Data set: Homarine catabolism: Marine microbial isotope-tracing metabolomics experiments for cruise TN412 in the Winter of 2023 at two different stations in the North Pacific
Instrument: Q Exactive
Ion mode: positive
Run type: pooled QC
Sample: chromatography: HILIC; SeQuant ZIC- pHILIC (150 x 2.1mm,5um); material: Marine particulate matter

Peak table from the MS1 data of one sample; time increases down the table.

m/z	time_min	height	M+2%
214.939	24.76	7.3e4	-
220.920	24.76	5.3e4	-
100.988	24.76	4.7e4	-
160.965	24.78	1.7e5	-
112.980	24.78	1.7e5	-
416.870	24.78	1.6e5	-
350.899	24.78	1.4e5	-
161.999	24.78	9.1e4	-
90.056	24.78	7.1e4	-
288.924	24.78	7.1e4	-
137.984	24.78	6.2e4	-
614.799	24.78	5.5e4	-
138.983	24.78	4.0e4	-
250.988	24.80	2.8e5	-
97.077	24.80	1.8e5	-
62.061	24.80	1.1e5	-
87.092	24.80	1.1e5	-
482.843	24.80	1.0e5	-
204.942	24.80	6.5e4	-
141.996	24.80	5.7e4	-
124.051	24.80	5.2e4	-
284.927	24.81	3.0e5	25
83.536	24.81	2.4e5	-
140.017	24.81	1.1e5	-
82.978	24.81	6.3e4	-
310.906	24.81	6.1e4	-
124.038	24.81	5.1e4	-
260.912	24.81	4.8e4	-
140.972	24.83	8.8e4	-
144.077	24.83	4.3e4	-
98.991	24.84	2.7e5	-
244.935	24.84	2.7e5	-
96.958	24.84	2.3e5	-
93.022	24.84	2.2e5	-
94.546	24.84	1.3e5	-
166.065	24.84	1.2e5	-
163.033	24.84	1.2e5	-
218.955	24.84	1.0e5	-
246.932	24.84	7.4e4	-
91.051	24.84	5.2e4	-
81.981	24.84	4.7e4	-
180.960	24.84	4.5e4	-
139.098	24.84	4.4e4	-
351.900	24.84	4.0e4	-
123.007	24.86	2.7e5	-
104.071	24.86	1.8e5	-
222.952	24.86	1.3e5	-
179.997	24.86	7.2e4	-
219.990	24.86	5.2e4	-
290.884	24.87	1.5e5	-
223.987	24.87	7.2e4	-
196.974	24.87	6.7e4	-
168.044	24.87	5.6e4	-
99.532	24.87	4.6e4	-
546.790	24.87	4.6e4	-
154.948	24.87	3.7e4	-
113.108	24.87	3.0e4	-
178.963	24.89	1.5e5	-
125.020	24.89	1.2e5	-
126.042	24.89	5.7e4	-
245.936	24.89	5.4e4	-
356.856	24.89	5.0e4	-
485.822	24.89	4.9e4	-
199.042	24.89	4.4e4	-
144.031	24.89	3.8e4	-
224.950	24.89	3.2e4	-
252.890	24.89	3.0e4	-
414.847	24.89	3.0e4	-
184.920	24.90	2.7e5	-
171.113	24.90	1.5e5	-
313.000	24.90	8.0e4	-
239.139	24.90	7.5e4	-
440.826	24.90	5.8e4	-
198.008	24.90	5.8e4	-
194.085	24.90	5.5e4	-
480.819	24.90	4.7e4	-
179.964	24.90	4.0e4	-
482.814	24.90	4.0e4	-
396.848	24.90	3.6e4	-
184.057	24.90	3.2e4	-
242.910	24.92	2.5e5	-
308.882	24.92	2.0e5	23
116.989	24.92	7.3e4	-
334.875	24.92	6.0e4	-
269.010	24.92	5.7e4	-
159.062	24.92	4.3e4	-
267.976	24.92	3.9e4	-
155.982	24.92	3.9e4	-
99.041	24.92	3.6e4	-
259.147	24.92	3.4e4	-
114.956	24.92	3.2e4	-
221.023	24.92	3.0e4	-
91.543	24.93	2.1e5	-
143.030	24.93	2.1e5	-
140.004	24.93	1.2e5	-
134.999	24.93	9.4e4	-
116.002	24.93	6.7e4	-
83.018	24.93	6.3e4	-
312.892	24.93	5.0e4	-
183.029	24.93	4.9e4	-
432.845	24.93	4.7e4	-
228.910	24.93	4.7e4	-
128.019	24.93	4.6e4	-
93.022	24.95	2.1e5	-
